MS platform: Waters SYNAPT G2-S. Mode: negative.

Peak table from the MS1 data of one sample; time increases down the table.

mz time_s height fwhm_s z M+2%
611.337 569 7.4e2 12 - -
289.183 569 7.1e2 21 - -
411.093 569 5.8e2 13 - -
741.234 569 5.5e2 8 - -
176.895 569 4.8e2 29 - -
619.419 569 4.4e2 11 - -
315.253 570 4.5e3 5 - -
577.355 570 4.1e3 13 - -
253.217 570 2.9e3 7 1 -
618.279 570 2.9e3 5 - -
588.328 570 1.9e3 7 1 -
986.499 570 1.8e3 11 1 -
756.243 570 1.4e3 5 1 -
664.283 570 1.4e3 6 - -
596.297 570 1.2e3 6 - -
897.473 570 9.2e2 11 1 -
803.277 570 6.8e2 9 - -
788.504 570 6.5e2 14 - -
483.246 570 4.8e2 8 - -
443.348 570 4.3e2 6 - -
608.318 571 4.1e3 5 1 -
441.251 571 3.7e3 10 1 -
665.288 571 2.9e3 8 1 -
737.219 571 1.7e3 8 - -
528.307 571 1.5e3 4 - -
379.155 571 1.2e3 11 1 -
183.012 571 8.7e2 14 - -
481.299 571 6.9e2 9 - -
807.221 571 6.5e2 9 1 -
648.320 571 4.9e2 17 - -
485.277 573 2.5e3 15 - -
606.301 573 2.0e3 5 - -
362.161 573 1.5e3 18 - -
295.226 573 1.4e3 4 - -
1193.589 573 7.4e2 10 - -
933.468 573 6.7e2 8 - -
573.328 573 5.8e2 7 - -
805.483 573 4.5e2 5 - -
697.228 574 2.6e3 10 1 -
899.487 574 2.5e3 11 1 23
